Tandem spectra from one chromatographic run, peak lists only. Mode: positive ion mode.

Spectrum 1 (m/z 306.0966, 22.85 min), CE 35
mz,intensity
130.0773,100

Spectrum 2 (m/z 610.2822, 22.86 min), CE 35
mz,intensity
195.1068,14
224.2097,3
236.1729,10
365.2386,10
366.2272,4
368.1514,12
369.2439,4
397.3094,100
398.2729,31
434.2128,4
436.2411,13
437.1962,4
448.2032,97
449.2605,26
577.2766,24
578.3613,9
591.5375,3
592.3430,3

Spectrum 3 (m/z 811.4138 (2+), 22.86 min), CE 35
mz,intensity
666.1581,15
680.0512,63
681.0362,10
722.3524,7
723.1122,11
727.7720,6
736.6100,100
737.4142,25
788.2588,19
793.2075,11
801.6290,7
1065.5774,9
1066.5349,5
1164.4866,14
1165.5374,11
1166.5687,5
1221.5276,7
1222.6796,5

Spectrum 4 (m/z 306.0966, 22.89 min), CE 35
mz,intensity
130.1063,100

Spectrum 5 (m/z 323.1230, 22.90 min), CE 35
mz,intensity
306.0661,100

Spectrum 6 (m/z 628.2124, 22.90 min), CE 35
mz,intensity
364.3250,20
374.9575,8
381.3480,8
395.2249,9
396.2166,13
403.8759,10
414.2315,19
415.3290,74
416.2581,13
425.3220,8
448.2524,18
459.4728,8
531.3786,8
583.3835,13
608.2361,17
609.4005,100
610.4058,54
611.5471,22

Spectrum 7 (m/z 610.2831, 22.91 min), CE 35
mz,intensity
174.2077,3
195.0503,16
224.1730,3
236.1950,6
365.2275,11
366.3076,6
368.2997,10
369.3660,3
397.2427,95
398.3206,31
434.3083,3
436.1074,16
437.2426,4
448.1926,100
449.3000,33
577.2755,20
578.2981,13
592.3740,3

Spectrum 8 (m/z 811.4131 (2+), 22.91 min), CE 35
mz,intensity
666.0539,18
680.0598,47
680.8667,9
722.6459,13
728.1382,5
736.6148,100
737.4424,19
787.8887,8
788.5301,15
793.1868,5
793.8956,5
801.9992,6
1065.5068,6
1066.4442,4
1164.5623,18
1165.5439,10
1221.5856,5
1222.5178,6

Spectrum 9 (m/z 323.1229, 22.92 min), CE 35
mz,intensity
306.0338,100

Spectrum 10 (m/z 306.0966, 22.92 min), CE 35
mz,intensity
130.0507,100

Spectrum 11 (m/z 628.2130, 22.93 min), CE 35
mz,intensity
270.3241,8
343.7890,33
372.2460,9
382.0728,15
383.4011,23
414.2403,40
415.2391,20
433.3309,8
448.0143,27
450.4634,11
452.4582,11
507.3658,16
548.6165,34
550.7734,17
582.9142,12
607.4009,8
609.3497,100
610.3095,88

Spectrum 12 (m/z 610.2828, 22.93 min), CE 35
mz,intensity
174.1766,2
195.0813,15
224.1878,2
236.2821,7
365.2297,10
366.3289,4
368.2000,12
369.3418,2
397.2951,100
398.2821,23
434.1581,3
436.2202,12
437.1766,3
448.2112,96
449.2068,24
577.2395,24
578.2549,9
592.2866,3

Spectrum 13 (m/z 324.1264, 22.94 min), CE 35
mz,intensity
212.2875,2
268.1747,100
306.5594,5
307.1833,11
308.1949,1

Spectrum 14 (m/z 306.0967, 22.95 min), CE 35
mz,intensity
130.0829,100

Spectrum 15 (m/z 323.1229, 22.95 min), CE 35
mz,intensity
306.0251,100

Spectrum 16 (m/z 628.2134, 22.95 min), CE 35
mz,intensity
271.8538,9
374.8347,8
381.7146,8
383.1865,8
397.3727,8
414.4427,14
415.3292,33
436.0789,12
448.1089,65
463.4299,11
466.2993,13
509.5521,9
583.0490,9
596.2044,9
596.8589,9
608.8472,47
609.5432,100
610.4531,46

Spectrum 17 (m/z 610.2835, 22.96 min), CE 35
mz,intensity
174.1381,3
195.1212,16
196.2366,3
236.1485,7
365.2599,12
366.2498,7
368.1688,12
369.2899,5
397.2247,92
398.2117,36
434.0887,3
436.1670,12
437.1208,7
448.2267,100
449.3176,37
577.2983,22
578.4153,10
592.3232,4

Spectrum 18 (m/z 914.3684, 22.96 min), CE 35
mz,intensity
358.2094,6
393.8995,6
450.3159,17
490.0227,13
523.1333,13
608.4288,11
610.4086,10
639.2326,15
737.3126,13
738.0593,14
753.3908,11
806.4211,26
833.8632,14
837.8668,37
854.7411,16
865.7831,38
882.6595,21
896.2056,100

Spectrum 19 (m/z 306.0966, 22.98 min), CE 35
mz,intensity
130.0820,100

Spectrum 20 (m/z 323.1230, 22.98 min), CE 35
mz,intensity
305.9801,100

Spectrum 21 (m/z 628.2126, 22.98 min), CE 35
mz,intensity
375.2390,6
414.2333,10
415.3491,42
416.3481,14
434.1062,5
436.1345,11
448.0192,15
452.1613,5
462.0583,9
462.6677,10
466.8768,6
493.8433,5
512.1996,5
566.3608,5
591.0486,5
596.4705,7
609.3522,100
610.3282,42

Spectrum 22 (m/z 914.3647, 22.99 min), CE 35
mz,intensity
357.3911,19
438.4376,23
447.3625,23
522.8829,26
545.3819,25
605.4124,34
607.3071,42
627.7079,31
640.1429,23
716.2695,39
734.2567,17
738.2975,100
768.4757,18
784.0049,16
824.3765,24
839.5118,70
845.7187,30
886.6280,24

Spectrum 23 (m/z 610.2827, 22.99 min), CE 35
mz,intensity
174.1868,3
195.1434,14
224.2564,3
236.1885,7
365.2521,11
366.2424,5
368.2165,10
369.2407,3
397.2346,99
398.2247,28
434.1766,3
436.1897,13
437.1625,3
448.2673,100
449.3589,24
577.2868,24
578.3065,10
592.2532,4

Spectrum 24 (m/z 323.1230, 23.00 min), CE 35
mz,intensity
305.9735,100

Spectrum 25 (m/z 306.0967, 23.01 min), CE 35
mz,intensity
130.0724,100

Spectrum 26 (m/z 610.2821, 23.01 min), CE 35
mz,intensity
174.1990,3
195.1354,17
236.1641,8
348.2619,2
365.2358,12
366.2959,5
368.2074,9
369.2471,2
397.1891,100
398.3458,32
434.1866,3
436.1630,14
437.2015,3
448.2206,97
449.3214,31
577.3256,24
578.4155,13
592.2371,4

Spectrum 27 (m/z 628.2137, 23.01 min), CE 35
mz,intensity
291.3542,11
308.0241,8
365.2842,8
382.8910,27
396.3128,19
399.3102,7
413.2990,10
414.1783,19
415.2413,40
448.1218,35
466.4612,8
479.1473,15
547.3898,9
583.3213,8
592.5016,10
595.1078,24
609.3701,100
610.4019,65

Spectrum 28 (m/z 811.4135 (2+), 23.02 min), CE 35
mz,intensity
666.1862,13
680.1114,48
681.0435,7
722.6539,15
727.7770,5
736.6122,100
737.5284,19
788.1785,17
788.9499,4
793.2863,5
794.0728,5
1065.4716,7
1066.4709,4
1164.5490,17
1165.6083,11
1166.6449,4
1221.6116,6
1222.6003,5

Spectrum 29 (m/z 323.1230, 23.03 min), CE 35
mz,intensity
306.0160,100

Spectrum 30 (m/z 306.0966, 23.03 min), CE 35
mz,intensity
130.0950,100

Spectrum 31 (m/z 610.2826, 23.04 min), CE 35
mz,intensity
174.1662,3
195.1266,14
196.2043,3
236.2367,8
365.2550,13
366.3020,5
368.1857,12
369.3054,4
397.2204,89
398.2336,37
434.2510,3
436.1752,13
437.3293,4
448.2732,100
449.2535,31
577.3121,20
578.3845,12
592.3082,4

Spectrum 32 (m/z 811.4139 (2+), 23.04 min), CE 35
mz,intensity
665.8171,5
666.4949,10
679.8575,21
680.4841,42
722.6792,13
736.6674,100
737.4665,30
787.8356,6
788.5970,16
793.2466,5
793.9717,6
801.9207,5
1065.5410,7
1066.5474,5
1164.4998,11
1165.5500,15
1221.6104,6
1222.6091,6

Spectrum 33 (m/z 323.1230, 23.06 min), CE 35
mz,intensity
306.0265,100

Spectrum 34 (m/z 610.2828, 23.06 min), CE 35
mz,intensity
174.1546,2
195.1397,14
224.1520,3
236.1444,7
365.2427,13
366.2256,4
368.1793,12
369.2872,3
397.2553,96
398.2891,25
434.1810,4
436.1187,16
437.1982,3
448.2662,100
449.3495,24
577.2649,24
578.3644,9
592.2845,4

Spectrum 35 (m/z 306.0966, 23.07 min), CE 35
mz,intensity
130.1155,100

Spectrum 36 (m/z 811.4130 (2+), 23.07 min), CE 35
mz,intensity
665.8707,6
666.5164,15
680.2227,58
680.8787,12
723.0558,13
736.7259,100
737.4782,32
788.2379,14
788.8686,10
793.1575,6
793.8544,9
1065.4229,6
1066.5277,7
1164.5933,13
1165.5872,14
1166.5955,6
1221.6089,6
1222.5475,8

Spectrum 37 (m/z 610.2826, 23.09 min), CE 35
mz,intensity
195.0726,12
224.2378,3
236.1432,6
365.1937,13
366.2710,6
368.2533,9
369.2148,2
397.2480,100
398.3127,26
434.2089,3
436.1310,14
437.1716,3
448.2176,99
449.2548,30
577.2302,21
578.2631,10
591.3627,3
592.2916,4

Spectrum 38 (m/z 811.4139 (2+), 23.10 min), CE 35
mz,intensity
666.1926,19
679.8133,35
680.6000,59
722.7621,20
727.8423,8
736.2957,71
737.0247,100
787.7868,10
788.5713,21
793.2319,9
794.1014,6
802.1644,9
1065.5061,10
1066.4883,7
1164.5142,20
1165.5938,16
1221.6278,9
1222.5820,8

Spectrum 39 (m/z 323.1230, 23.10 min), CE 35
mz,intensity
255.2937,1
277.1365,6
282.0741,8
295.2202,2
306.0344,100
307.1733,1
308.1866,2

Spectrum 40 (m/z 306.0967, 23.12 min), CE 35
mz,intensity
130.0894,100
265.1416,2
288.0035,3
292.1825,1

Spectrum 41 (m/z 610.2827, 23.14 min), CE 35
mz,intensity
174.1591,3
195.0965,14
224.1733,2
236.1904,7
365.1951,11
366.2299,4
368.2202,11
397.2488,95
398.3048,26
434.1883,2
436.1420,14
437.2466,2
448.1741,100
449.2381,24
577.2866,24
578.3747,9
591.2928,3
592.2300,3

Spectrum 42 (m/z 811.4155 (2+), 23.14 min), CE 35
mz,intensity
666.2280,14
680.2157,46
680.9920,12
722.7885,11
728.1396,6
736.3127,26
737.0500,100
788.6376,18
793.2238,6
793.9902,7
995.4933,5
1065.4767,4
1066.4680,5
1164.5503,12
1165.5706,19
1166.5828,5
1221.5198,4
1222.5333,7

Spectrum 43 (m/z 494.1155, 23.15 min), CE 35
mz,intensity
177.0676,11
208.9651,8
219.1049,2
231.1578,12
261.9954,2
306.1621,5
365.0067,100
419.1125,11
476.1028,2

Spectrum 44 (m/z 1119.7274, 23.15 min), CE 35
mz,intensity
618.6526,100
669.4026,39
857.6086,32
957.2789,66
1101.5802,76

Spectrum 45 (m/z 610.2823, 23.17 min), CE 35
mz,intensity
174.1870,3
195.1196,15
236.1314,7
365.2135,11
366.2325,5
368.1830,13
369.2043,3
397.2188,100
398.2589,34
434.1717,4
436.0732,15
437.1808,4
448.2407,95
449.2513,30
577.2957,24
578.3668,11
591.2538,2
592.2640,3

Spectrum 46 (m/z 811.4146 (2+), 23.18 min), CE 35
mz,intensity
666.2772,17
680.2025,59
680.9734,18
722.7916,19
723.4836,10
727.9039,9
736.4506,54
737.0666,100
788.2844,22
793.3451,12
794.1425,7
1065.4614,6
1066.5034,11
1164.5348,13
1165.5609,24
1166.6238,6
1221.5930,7
1222.5697,9

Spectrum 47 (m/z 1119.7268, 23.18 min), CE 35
mz,intensity
753.4020,100
851.7881,57
918.3712,25
962.7748,59
1056.0134,86

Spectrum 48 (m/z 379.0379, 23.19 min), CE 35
mz,intensity
309.9604,30
311.0266,100

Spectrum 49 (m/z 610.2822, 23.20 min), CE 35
mz,intensity
174.2171,3
195.1058,14
236.1566,7
365.2238,10
366.3172,5
368.2623,10
369.3204,3
397.2638,96
398.2585,30
434.2451,3
436.1562,14
437.2436,4
448.1936,100
449.2090,28
577.2888,21
578.2587,11
591.4385,3
592.2811,3

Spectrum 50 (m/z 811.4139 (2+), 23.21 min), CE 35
mz,intensity
666.0960,9
679.8377,17
680.5071,38
722.9068,18
727.7935,5
736.7278,100
737.4029,22
788.2835,18
793.1807,7
793.9041,8
801.8287,4
995.4394,4
1065.3955,7
1066.4893,7
1164.5986,12
1165.6234,13
1221.6353,6
1222.5853,6

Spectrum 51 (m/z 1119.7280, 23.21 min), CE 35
mz,intensity
587.6550,50
764.6371,100
792.8381,77
1076.7581,57

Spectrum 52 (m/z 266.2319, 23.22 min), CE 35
mz,intensity
130.1132,4
138.0971,3
166.1189,5
167.0957,6
174.1846,7
175.1016,2
178.9380,1
201.9378,45
203.1113,3
207.0831,3
222.9569,6
225.1346,5
237.9297,100
239.1221,3
249.1681,33
250.0741,9
251.0338,43
251.9705,4

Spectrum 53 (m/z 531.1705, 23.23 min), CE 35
mz,intensity
175.1790,15
207.1808,100
225.1154,2
291.1431,3
351.1367,35
369.0315,100

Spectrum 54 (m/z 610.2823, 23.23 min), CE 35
mz,intensity
174.1634,3
195.2221,15
224.2272,3
236.1639,6
365.2557,13
366.2964,5
368.1902,12
369.2750,3
397.2383,99
398.2288,28
434.1166,2
436.1851,12
437.1972,2
448.2469,100
449.2193,23
577.3123,22
578.2883,9
592.2332,3

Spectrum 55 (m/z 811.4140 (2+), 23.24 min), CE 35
mz,intensity
666.3143,14
667.0752,6
680.2415,44
680.8687,13
723.0148,11
728.0556,6
736.8298,100
737.5036,27
788.5486,18
793.7180,7
801.5869,4
1065.4955,7
1066.6085,7
1164.6814,10
1165.6779,15
1166.6257,5
1221.5907,5
1222.6089,7

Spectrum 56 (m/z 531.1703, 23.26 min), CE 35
mz,intensity
175.1184,15
207.0819,100
225.1033,3
291.0962,4
351.1616,30
368.9815,93

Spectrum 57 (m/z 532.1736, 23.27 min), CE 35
mz,intensity
175.0586,8
176.0958,4
207.0977,76
208.1767,59
225.0895,2
291.0232,2
292.2031,1
334.0130,2
351.0755,12
352.1112,36
368.9561,37
370.0965,100

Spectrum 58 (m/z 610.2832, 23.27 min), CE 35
mz,intensity
174.1523,3
195.0877,13
224.2335,3
236.2119,7
365.2770,11
366.2912,5
368.1834,11
369.2123,3
397.1841,96
398.2631,30
434.2029,3
436.1423,14
437.1146,3
448.2321,100
449.2321,28
577.3098,21
578.2945,9
592.2584,3

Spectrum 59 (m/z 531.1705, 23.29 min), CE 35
mz,intensity
175.0444,16
207.1006,88
225.2149,2
291.1528,3
333.1510,1
351.0474,31
368.9875,100

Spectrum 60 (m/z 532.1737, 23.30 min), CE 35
mz,intensity
175.1771,12
176.1990,5
207.1049,99
208.1290,67
225.0363,2
264.1797,1
292.2754,3
351.0381,16
352.0795,44
369.1282,60
370.1266,100
513.6738,1

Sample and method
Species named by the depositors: Brassica oleracea var. capitata
Mass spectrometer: LTQ-FT (Thermo Fisher Scientific)
Sample: organism: Brassica oleracea var. capitata; cultivar: T-767; tissue: leaf
Project: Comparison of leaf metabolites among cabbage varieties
